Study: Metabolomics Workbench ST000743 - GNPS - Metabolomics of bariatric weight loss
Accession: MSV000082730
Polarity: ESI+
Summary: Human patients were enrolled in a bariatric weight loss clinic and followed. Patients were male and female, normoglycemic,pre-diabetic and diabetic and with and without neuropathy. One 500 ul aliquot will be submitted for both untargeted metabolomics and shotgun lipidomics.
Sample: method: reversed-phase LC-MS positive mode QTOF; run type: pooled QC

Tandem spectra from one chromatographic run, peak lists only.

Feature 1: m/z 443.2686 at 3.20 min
**main peaks** 309.2084	323.2268	383.2482	443.2676
**other peaks** 324.2258	341.2360

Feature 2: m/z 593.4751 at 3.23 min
**main peaks** 558.4588	576.4661	593.4727
**other peaks** 277.2180	279.2330	280.2321	307.1060	339.2517	363.1669	387.3524	389.3395	403.3378	404.3649	419.3533	447.3131	449.4021	475.2925	504.4262	522.4413	540.4542	557.4543	557.4916	575.4575	575.4782	576.3355	576.3599	576.3897

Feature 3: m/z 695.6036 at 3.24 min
**main peaks** 351.3076	580.5394	635.4610	695.5986
**other peaks** 59.0635	329.2444	350.3025	355.2116	635.4922

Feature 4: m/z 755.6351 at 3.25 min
**main peaks** 329.2395	411.2420	657.4317	695.5035	755.6282
**other peaks** 59.0617	184.0813	219.1717	355.2150	365.1456	366.1378	370.3032	411.2690	471.2620	570.2491	635.3527	635.3972	657.4604	695.5353	695.5470	697.4865	711.5254	714.5027

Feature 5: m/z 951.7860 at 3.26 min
**main peaks** 607.3898	607.4980	667.5168	951.7947
**other peaks** 301.1430	329.2334	329.2566	667.5594	869.4939	891.5529	891.5676	891.7405	891.7802	891.8205	933.4999	934.6689	951.7754

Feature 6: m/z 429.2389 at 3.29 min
**main peaks** 429.2415
**other peaks** 59.0616	59.0675	165.0866	207.0997	281.2465	281.2642	301.1402	309.2388	328.2349	341.0257	362.3287	368.9974	369.2781	371.2566	376.3582	376.3678	376.3774	380.3198	383.3322	394.3401	394.3593	394.3773	411.3747	412.3387	412.3904

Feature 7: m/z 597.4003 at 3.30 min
**main peaks** 219.1748	562.4931
**other peaks** 203.1442	281.2514	301.2198	319.2257	526.4599	544.4859	561.4962	579.4933	580.3784	580.5054

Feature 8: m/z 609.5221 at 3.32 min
**main peaks** 574.4869	609.5163
**other peaks** 59.0623	149.0243	184.0698	219.1849	279.2422	460.3443	489.2425	489.3533	509.3773	528.4886	546.3638	547.2467	549.1934	549.2313	549.3669	556.4725	574.4431	574.5231	591.4329	591.4515	592.4639	592.5070

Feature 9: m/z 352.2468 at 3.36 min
**main peaks** 74.0977	352.2496
**other peaks** 59.0655	88.1098	279.0798

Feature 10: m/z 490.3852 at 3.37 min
**main peaks** 100.1117	313.2792	391.2710	432.3661	455.3367	473.3126	473.3341
**other peaks** 83.0842	88.1125	111.0510	143.0706	185.0778	217.1060	432.3423	455.3752

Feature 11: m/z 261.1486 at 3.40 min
**main peaks** 59.0616	98.9762	99.9790	141.0053	159.0350
**other peaks** 99.9832	159.0052	160.0373	201.0054

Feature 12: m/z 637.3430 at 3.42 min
**main peaks** 89.0614	133.0868	177.1108	221.1367	341.3387	353.1891	581.2571	581.2867	628.9499
**other peaks** 57.0717	59.0633	155.1041	161.1194	165.0311	199.1258	265.1666	297.1218	309.1920	385.3837	393.0805	393.0976	464.0020	525.1938	525.2139	526.0253	564.3528	581.2173	601.4153	601.4442

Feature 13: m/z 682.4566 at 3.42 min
**main peaks** 59.0630	89.0625	119.0940	133.0865	177.1125	221.1399	237.1586	237.1768	342.3533	397.2073	494.3286	531.2664	545.2458	547.8608	581.2642	605.5070	637.3461	665.3300	665.3451	673.4774	673.9869
**other peaks** 235.1434	279.1383	411.2021	429.1926

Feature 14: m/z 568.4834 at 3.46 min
**main peaks** 497.4368	515.4440	533.4584	551.4606	568.4794
**other peaks** 89.0589	133.0845	177.1130	223.1657	265.2186	279.2314	285.1725	313.3110	327.2016	357.3409	379.3517	401.3342	417.3723	473.4362	479.4214	487.4556	550.3928

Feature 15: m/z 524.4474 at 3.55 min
**main peaks** 184.0714	471.4200	489.4312	507.4305	524.4528
**other peaks** 89.0594	104.1064	133.0884	177.1097	185.1133	277.2341	283.1760	357.3432	373.3128	413.2598	421.3365	453.4118	471.4682	480.3900	506.3626	506.3837	506.4296	507.3583

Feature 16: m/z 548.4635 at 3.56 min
**main peaks** 119.0855	251.2002	279.2310	513.4301	531.2759	531.4424	548.4666
**other peaks** 133.0659	135.1151	145.0988	181.1239	263.1349	307.1160	317.1104	397.2046	419.3141	489.2583	495.4241	530.4962

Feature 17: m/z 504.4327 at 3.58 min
**main peaks** 428.3647	446.3795	504.4279
**other peaks** 59.0613	149.0210	165.0898	391.3078	469.3519	469.3856	487.3768

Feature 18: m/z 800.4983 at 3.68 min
**main peaks** 391.2791	392.2915	393.2874	800.4987
**other peaks** 59.0624	113.1307	149.0236	150.0241	151.0232	167.0344	184.0736	279.1526	280.1588	413.2534	740.1464	740.3076	756.3771

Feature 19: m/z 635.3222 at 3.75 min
**main peaks** 523.1968	579.2646	635.3298
**other peaks** 59.0611	133.0826	163.1103	215.1415	219.1748	223.0500	245.1298	271.2055	279.1161	279.1286	295.1929	335.1702	355.2168	357.2217	361.1027	467.1287	467.1506	523.1667	523.2269	591.1948	618.4272	633.2942

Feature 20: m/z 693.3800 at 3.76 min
**main peaks** 413.2685	414.2695	415.2697	693.3845
**other peaks** 59.0626	301.1402	302.1435	303.1487	347.2488	633.1873	633.2339	633.3729	633.4067	633.4562	657.4426

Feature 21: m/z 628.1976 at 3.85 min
**main peaks** 223.0630	266.9990	281.0512	341.0177	355.0706	371.1020	429.0881	445.1211	628.1961
**other peaks** 207.0311	241.0737	297.0825	389.1140	593.1599	611.1698

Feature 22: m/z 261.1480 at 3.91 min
**main peaks** 98.9765	99.9797	140.0022	141.0057	158.9966	159.0384	160.0018	160.0347	200.0593	220.0578	226.1545	226.1750	226.1883
**other peaks** 71.9508	74.0964	141.0437	164.9555	190.1417	201.0206	201.0546	201.0687	208.1732	219.1051	220.0211	220.0954	242.9448	242.9706	244.1171

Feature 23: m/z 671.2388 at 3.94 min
**main peaks** 59.0625	184.0757	301.1411	393.2966	611.3804	635.3847
**other peaks** 219.1688	220.1831	280.1877	393.3702	578.2807	598.3792	599.4275	599.4603	599.4826	611.2932	633.4040	635.4366	636.1875	636.5237	653.3994	654.4947

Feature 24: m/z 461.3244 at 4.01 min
**main peaks** 71.0607	235.1440	364.3179	373.3052	401.3335	417.3387	419.3491	425.3592	426.3247	443.3562	443.4008
**other peaks** 59.0646	133.0848	153.0439	340.3366	356.8890	394.3378	401.2996	415.3713	444.3226	452.8723

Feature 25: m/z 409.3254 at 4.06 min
**main peaks** 149.0230	150.0260	167.0335	280.1635	392.2885	409.3307
**other peaks** 71.0874	113.1326	168.0377	262.1529	279.1581	391.2826

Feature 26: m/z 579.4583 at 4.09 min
**main peaks** 301.1403	579.4570
**other peaks** 515.4923	526.4831	543.4705	544.4833	561.4909	562.3669	562.4916

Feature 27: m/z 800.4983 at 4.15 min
**main peaks** 149.0226	391.2871	392.2884	393.2872	800.5043
**other peaks** 59.0632	102.1253	114.1392	150.0268	167.0330	168.0362	169.0406	184.0728	262.1447	262.1573	263.1594	279.1575	280.1624	281.1606	408.3088	409.2795	409.3071	410.3208	413.2540	414.2682	429.2524	725.4672	725.5160	740.2470	765.3049	782.5641	782.5954

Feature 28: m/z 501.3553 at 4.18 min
**main peaks** 111.0921	501.3514
**other peaks** 102.1309	148.0134	381.1026	466.2975	466.4544

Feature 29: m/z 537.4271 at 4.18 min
**main peaks** 59.0629	101.1105	145.0952	146.1537	281.0506	337.2063	477.3303	501.4575	502.3950

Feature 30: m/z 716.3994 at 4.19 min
**main peaks** 119.0843	413.2164	431.2265	565.3045	699.3730	716.4076
**other peaks** 184.0718	197.1085	271.1319	285.1761	325.3358	411.2023	497.1918	497.2044	539.2874	563.2834	614.1881	681.4896	699.4238
